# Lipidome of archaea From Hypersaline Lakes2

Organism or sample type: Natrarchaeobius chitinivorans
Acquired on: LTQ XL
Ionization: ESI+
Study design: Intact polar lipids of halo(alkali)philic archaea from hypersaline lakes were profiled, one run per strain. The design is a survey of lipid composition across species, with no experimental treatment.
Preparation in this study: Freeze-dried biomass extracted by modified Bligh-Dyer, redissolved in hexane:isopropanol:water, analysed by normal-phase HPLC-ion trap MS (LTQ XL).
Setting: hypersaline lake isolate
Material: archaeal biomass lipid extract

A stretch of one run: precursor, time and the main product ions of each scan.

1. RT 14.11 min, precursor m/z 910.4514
449.114 6
463.169 7
517.223 11
531.251 11
535.103 6
549.133 8
603.182 8
617.178 14
635.167 8
703.149 13
789.143 14
807.218 25
808.379 9
875.316 21
876.320 6
891.551 6
893.202 100
894.284 31

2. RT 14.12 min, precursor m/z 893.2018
345.305 15
449.247 15
463.268 15
517.308 29
531.258 27
535.221 13
549.365 19
593.723 13
603.291 20
617.217 43
635.307 15
689.182 22
703.091 34
775.468 14
789.251 31
807.253 100
808.351 14
875.349 68

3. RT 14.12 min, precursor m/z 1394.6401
327.018 37
412.900 55
431.244 23
498.361 25
498.963 58
517.306 26
584.354 28
585.111 89
603.273 33
670.973 100
672.183 27
689.157 34
756.334 19
757.106 74
843.001 64
844.019 19
929.247 40
1014.779 20

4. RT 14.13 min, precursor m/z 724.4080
340.410 7
345.211 3
363.279 5
368.436 15
369.449 3
431.289 6
449.238 6
517.468 6
603.262 6
621.182 13
622.186 4
689.206 10
690.293 3
705.624 3
707.255 100
708.315 25

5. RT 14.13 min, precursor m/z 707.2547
259.153 9
277.200 5
345.200 31
346.041 4
363.231 26
431.325 47
432.401 5
449.245 28
498.951 4
517.261 40
535.159 8
603.234 48
604.256 8
621.176 100
622.315 18
659.750 4
689.201 71
690.160 21

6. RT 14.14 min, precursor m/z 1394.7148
326.883 44
345.182 16
413.764 13
431.272 20
498.878 82
517.224 26
584.948 89
603.240 32
670.424 35
671.059 64
672.035 27
689.213 23
756.868 100
758.071 25
843.222 69
928.450 14
929.215 27
1015.149 19

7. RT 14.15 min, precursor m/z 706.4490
155.110 100
240.887 53
326.795 42
368.413 18
380.122 14
431.327 18
498.922 15
517.360 14
552.413 15
559.439 13
602.362 12
603.130 15
645.291 11
646.318 14
654.790 21
655.431 18
688.900 25
689.928 12

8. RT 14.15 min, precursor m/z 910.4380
431.211 7
449.153 8
463.153 8
517.227 12
531.188 14
535.170 7
549.251 9
603.155 8
617.226 16
635.129 9
703.222 12
789.320 15
807.267 35
808.381 11
875.266 23
876.384 8
893.252 100
894.276 31

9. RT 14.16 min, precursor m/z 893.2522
345.231 11
359.152 12
431.180 22
445.057 13
463.255 15
517.093 23
531.147 31
535.218 14
549.245 22
603.066 12
617.347 34
635.280 17
689.324 13
703.223 29
721.224 12
789.325 48
807.228 100
875.163 75

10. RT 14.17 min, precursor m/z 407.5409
360.371 100
361.400 23
362.445 3

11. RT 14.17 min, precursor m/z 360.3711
234.122 100

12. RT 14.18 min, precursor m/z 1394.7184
326.983 49
345.261 21
412.872 50
431.194 25
498.906 74
517.156 26
584.815 100
603.237 25
671.094 78
672.162 21
689.271 31
756.531 25
757.173 85
758.231 22
842.987 58
844.107 23
929.108 38
1015.171 24

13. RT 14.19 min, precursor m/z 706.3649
155.024 100
156.036 11
240.882 56
326.934 29
345.276 11
380.307 14
431.292 14
466.352 19
517.171 13
552.327 13
584.802 15
602.312 12
602.919 11
645.553 21
654.942 41
670.789 17
688.680 18
689.421 22

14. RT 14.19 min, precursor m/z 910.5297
345.223 8
431.274 7
445.267 7
463.299 8
517.251 13
531.288 15
549.180 8
603.240 10
617.253 13
635.175 7
703.281 15
789.146 13
807.287 30
808.315 10
875.304 21
876.307 7
893.233 100
894.312 32

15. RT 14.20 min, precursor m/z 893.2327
345.198 13
431.234 17
445.329 11
449.204 20
463.330 18
517.388 29
531.193 39
535.241 13
549.245 28
603.378 41
617.279 47
635.267 30
689.191 18
703.344 36
775.335 14
789.290 49
807.257 100
875.260 88

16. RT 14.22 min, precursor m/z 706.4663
155.091 100
240.936 60
326.905 30
345.335 10
380.339 11
431.297 10
466.334 12
517.155 8
552.301 13
559.459 15
584.919 8
602.614 17
603.372 12
638.398 8
645.727 24
654.943 25
671.053 9
689.351 26

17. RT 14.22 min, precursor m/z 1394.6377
327.002 50
412.851 50
431.112 35
498.253 20
499.000 62
517.273 28
584.898 88
586.012 18
603.228 23
670.971 100
672.055 35
689.305 26
756.554 42
757.208 61
758.314 21
843.003 71
929.136 48
1015.019 23

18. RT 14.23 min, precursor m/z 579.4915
117.053 4
177.084 33
178.208 3
221.228 23
239.180 6
265.182 11
283.236 7
309.182 13
327.285 100
328.278 15
341.340 40
385.291 72
386.267 14
447.540 3
491.496 26
492.569 10
535.522 19
536.452 5

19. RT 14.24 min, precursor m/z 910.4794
449.170 8
463.188 8
517.233 13
531.254 15
535.171 8
549.207 10
603.277 8
617.225 17
635.216 8
703.274 14
789.254 14
807.214 29
808.299 12
875.274 19
876.233 7
892.691 7
893.341 100
894.307 32

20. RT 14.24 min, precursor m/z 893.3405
345.241 14
431.258 19
445.107 12
449.082 20
463.212 14
517.139 24
531.242 32
535.312 24
549.243 23
603.250 27
617.173 47
689.301 15
703.204 38
789.238 43
807.152 100
808.319 18
874.786 14
875.466 81

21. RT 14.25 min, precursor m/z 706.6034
155.076 100
240.936 59
294.217 10
326.870 47
345.147 12
380.290 11
466.237 15
552.452 12
585.120 15
602.548 16
603.388 16
645.595 13
646.384 13
654.831 31
655.737 17
671.129 12
688.400 12
689.278 20

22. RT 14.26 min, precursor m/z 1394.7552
326.925 50
412.886 49
431.208 21
499.053 60
517.204 26
584.376 22
585.042 67
586.170 17
603.203 27
670.946 100
672.097 24
689.298 23
756.390 26
757.068 74
843.065 59
844.077 19
929.080 42
1015.198 24

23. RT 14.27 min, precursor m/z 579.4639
177.220 28
221.241 19
239.282 4
265.250 9
283.331 4
297.347 13
309.309 10
327.305 100
328.344 10
341.364 36
342.403 7
385.300 67
386.327 13
473.269 3
491.434 24
492.469 4
535.552 18
536.635 5

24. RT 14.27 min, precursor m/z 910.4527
431.188 9
445.162 9
463.207 8
517.304 9
531.215 16
535.280 8
549.265 10
603.309 9
617.315 17
635.178 8
703.303 16
789.191 16
807.169 29
808.313 10
875.146 23
876.338 7
893.308 100
894.406 29

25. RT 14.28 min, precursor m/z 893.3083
345.188 14
431.116 21
449.448 20
463.337 33
517.292 27
531.129 38
535.204 17
549.319 29
603.319 19
617.216 56
635.312 33
685.041 22
703.246 29
789.053 54
807.179 100
808.304 15
875.158 92
875.931 15

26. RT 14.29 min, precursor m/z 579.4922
133.070 37
221.088 19
239.245 4
253.216 3
265.291 12
283.246 6
297.313 13
309.229 12
327.226 100
328.358 13
341.306 35
342.422 8
385.320 65
386.363 13
491.419 29
492.524 8
535.472 15
536.519 5

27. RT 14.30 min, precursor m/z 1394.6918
327.013 48
345.125 25
412.871 44
431.188 26
498.885 84
517.257 20
584.912 80
603.272 30
670.354 21
671.108 83
672.128 23
689.247 21
757.002 100
758.173 25
843.046 64
843.992 22
928.932 42
1015.039 29

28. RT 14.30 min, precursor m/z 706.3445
155.156 100
156.109 10
240.905 59
326.968 38
380.271 15
431.232 14
466.247 25
498.657 11
516.740 12
552.366 11
602.466 15
603.186 15
645.564 14
646.394 14
654.819 34
671.037 14
672.030 13
689.051 24

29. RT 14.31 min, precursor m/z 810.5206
345.256 4
363.162 5
431.232 11
449.132 11
517.161 14
518.310 3
535.242 8
603.222 11
604.258 3
621.211 2
689.259 10
690.343 3
707.221 22
708.407 7
775.313 14
776.411 5
793.223 100
794.266 32

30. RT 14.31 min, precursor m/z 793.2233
259.171 9
277.109 5
345.145 19
363.253 17
413.006 5
431.233 45
449.142 37
517.189 62
518.286 5
535.045 33
603.220 41
621.327 8
689.188 43
707.227 100
708.304 8
756.746 5
775.282 66
776.299 8

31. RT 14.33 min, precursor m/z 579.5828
133.085 44
177.212 34
178.217 3
221.133 27
239.262 6
283.305 5
309.229 14
327.267 100
328.244 15
341.304 46
342.325 8
385.343 76
386.376 17
447.494 4
491.459 31
492.449 8
535.561 24
536.532 7

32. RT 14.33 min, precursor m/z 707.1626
155.067 100
240.908 56
326.882 38
345.300 12
380.257 22
412.972 14
431.215 12
466.331 19
499.008 13
516.677 15
552.223 13
559.499 10
645.975 13
654.654 22
655.509 17
671.198 17
688.301 13
689.388 26

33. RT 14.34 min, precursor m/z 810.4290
345.229 5
363.164 6
431.194 10
449.266 12
517.186 13
518.311 3
535.274 9
603.304 11
604.348 3
621.319 3
689.307 10
690.417 3
707.250 24
708.252 7
775.197 15
776.346 5
793.262 100
794.250 27

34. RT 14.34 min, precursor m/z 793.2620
259.136 8
277.166 5
345.255 19
363.232 20
431.221 38
449.223 37
517.258 50
518.253 4
535.276 29
584.984 4
603.215 52
621.323 10
671.020 4
689.300 42
707.221 100
708.291 7
775.276 78
776.319 9

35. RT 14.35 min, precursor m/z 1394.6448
327.005 67
345.181 23
412.826 77
431.182 29
498.942 87
517.193 31
585.019 88
586.037 27
603.301 36
671.098 100
672.021 25
756.427 21
757.036 87
758.125 32
775.338 27
843.073 72
861.154 22
929.048 44

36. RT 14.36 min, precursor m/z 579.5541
117.142 3
169.172 3
177.123 31
221.249 19
239.225 5
253.246 3
265.302 11
283.346 6
297.330 14
327.303 100
328.272 12
341.347 40
385.249 70
386.387 15
491.549 29
492.516 6
535.433 18
536.440 7

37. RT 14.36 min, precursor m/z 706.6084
155.100 100
240.989 43
259.193 9
327.032 32
345.138 14
380.244 19
431.296 12
466.306 13
516.490 9
584.785 9
602.314 11
603.255 9
621.314 10
645.888 11
655.047 42
671.457 9
687.512 9
689.287 25

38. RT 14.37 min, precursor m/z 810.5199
345.186 5
363.174 6
431.231 10
449.173 12
517.204 15
518.328 3
535.164 9
603.212 10
604.302 3
621.286 3
689.214 11
690.293 3
707.300 24
708.344 8
775.303 14
776.399 5
793.198 100
794.240 32

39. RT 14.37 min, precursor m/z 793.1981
259.156 7
277.108 4
326.909 5
345.200 21
363.183 15
431.238 37
449.294 39
498.879 4
517.179 59
535.279 26
603.320 54
621.185 9
689.227 44
690.320 5
707.225 100
708.333 7
775.266 81
776.340 6

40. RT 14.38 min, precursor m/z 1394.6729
326.859 54
412.184 20
412.856 47
431.279 24
498.890 80
517.314 25
584.926 100
603.316 28
671.063 84
672.002 21
689.220 22
757.037 87
758.106 19
775.192 20
842.440 26
843.127 61
928.473 21
929.134 34

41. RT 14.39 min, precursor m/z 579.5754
117.119 3
133.157 34
177.164 29
221.271 18
239.165 6
265.107 8
297.337 13
298.348 3
309.308 9
327.349 100
328.352 11
341.332 33
385.280 72
386.398 16
447.481 3
492.521 6
535.609 16
536.476 6

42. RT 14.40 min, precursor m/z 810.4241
345.138 4
363.221 5
431.215 10
449.221 11
517.273 14
518.348 3
535.241 10
603.330 11
604.348 3
621.203 3
689.225 11
690.377 3
707.264 27
708.303 5
775.291 15
776.331 5
793.227 100
794.332 30

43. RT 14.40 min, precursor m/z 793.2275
259.129 5
277.123 6
345.200 13
363.191 14
431.314 37
449.132 32
517.251 55
535.247 25
603.309 45
621.118 9
671.205 3
689.151 42
690.266 5
707.265 100
708.247 4
774.654 5
775.320 59
776.367 6

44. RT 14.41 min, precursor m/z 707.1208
155.010 100
240.825 53
259.150 10
326.937 33
345.205 17
380.355 17
466.292 13
517.332 18
552.224 16
585.189 12
602.532 19
603.290 18
645.729 19
654.789 19
655.487 17
670.880 14
688.832 18
689.546 33

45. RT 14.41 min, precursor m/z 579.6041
133.172 34
177.140 29
221.167 21
239.213 5
265.283 10
283.286 6
297.257 13
309.124 13
327.290 100
328.249 15
341.318 34
342.414 8
385.325 62
386.459 16
491.510 23
492.499 7
535.497 17
536.520 5

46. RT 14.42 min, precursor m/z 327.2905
89.127 20
133.169 100
134.171 4
177.187 32
221.225 20
222.068 3
239.107 20
265.146 3
283.237 12
309.323 12

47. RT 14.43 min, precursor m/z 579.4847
177.101 28
221.230 20
239.238 4
253.288 4
265.216 13
283.206 5
297.296 11
309.283 12
327.301 100
328.367 12
341.357 36
383.284 4
385.256 56
386.350 12
491.493 20
492.430 7
535.478 16
536.568 5

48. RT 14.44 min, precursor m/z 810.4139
345.198 5
363.225 5
431.247 11
432.258 2
449.090 11
517.240 14
518.365 2
535.094 9
603.182 12
604.200 3
689.229 11
690.332 3
707.269 24
708.311 8
775.293 17
776.246 5
793.236 100
794.311 33

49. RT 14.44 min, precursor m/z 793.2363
259.145 7
277.146 5
345.186 18
363.189 17
431.303 34
449.240 39
517.251 51
535.114 26
603.217 47
604.309 4
621.149 9
671.026 4
689.186 41
690.180 5
707.187 100
708.177 10
775.226 69
776.228 6

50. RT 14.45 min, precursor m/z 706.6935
155.140 100
240.977 51
326.893 44
345.265 14
369.447 12
380.262 14
431.274 18
466.268 13
517.407 20
559.457 16
602.864 24
621.333 13
645.802 25
654.900 35
670.896 23
687.734 21
688.893 30
689.724 15

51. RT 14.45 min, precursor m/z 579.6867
133.125 37
177.155 30
221.276 21
239.253 5
265.216 10
283.268 6
309.252 13
327.270 100
328.360 15
341.324 36
342.367 6
383.270 5
385.255 63
386.404 13
492.512 8
535.566 15
536.566 4
561.366 5

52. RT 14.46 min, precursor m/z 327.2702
89.111 21
133.151 100
134.100 2
221.177 27
239.186 19
265.083 4
283.334 13
309.302 13

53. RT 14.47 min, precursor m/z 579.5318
133.133 35
177.230 29
221.165 20
239.227 6
265.232 10
283.284 6
297.306 9
309.251 11
327.305 100
328.358 12
341.358 33
383.316 7
384.675 7
385.336 48
386.290 12
491.453 25
492.521 6
535.588 13

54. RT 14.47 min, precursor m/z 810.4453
345.142 5
363.219 6
431.236 12
449.234 14
517.244 17
535.200 9
603.280 13
604.403 4
621.210 3
689.227 12
690.305 3
707.216 28
708.230 8
775.230 15
776.340 6
792.754 11
793.357 100
794.342 33

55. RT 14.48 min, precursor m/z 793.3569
259.092 5
277.257 7
345.234 21
363.188 20
431.256 40
449.197 41
517.202 64
518.318 8
535.090 31
584.999 5
603.180 49
621.323 7
689.176 53
690.287 7
707.240 100
708.337 16
775.256 79
776.259 12

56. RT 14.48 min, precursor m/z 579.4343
133.084 33
177.159 29
221.098 21
265.317 9
283.155 6
297.239 11
309.245 10
327.329 100
328.271 13
339.359 6
341.311 32
383.279 8
385.339 55
386.338 11
489.578 5
491.440 18
535.471 16
536.441 5

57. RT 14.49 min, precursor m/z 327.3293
87.119 3
89.108 44
131.052 8
177.108 100
178.143 3
195.184 3
221.174 64
222.040 3
239.269 33
240.162 9
265.179 13
283.243 39
284.208 5
309.272 39
310.278 4

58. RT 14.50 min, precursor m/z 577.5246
123.124 3
133.155 27
195.153 5
221.231 16
239.268 4
265.245 8
283.216 5
309.259 10
327.396 100
328.397 10
339.315 26
340.403 4
383.253 33
384.256 6
471.340 4
489.518 20
533.482 15
534.538 4

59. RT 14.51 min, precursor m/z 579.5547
133.127 33
177.078 27
221.281 20
265.210 13
283.336 6
297.359 9
309.216 12
327.289 100
328.292 13
339.232 8
341.403 26
383.247 12
385.240 53
386.352 9
489.481 6
491.411 20
492.464 6
535.567 14

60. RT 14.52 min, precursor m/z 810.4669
345.207 4
363.153 5
431.254 10
449.251 12
517.227 14
518.234 4
535.250 8
603.240 11
604.220 3
621.324 3
689.312 11
690.371 3
707.179 23
708.312 7
775.227 15
776.368 6
793.239 100
794.226 29
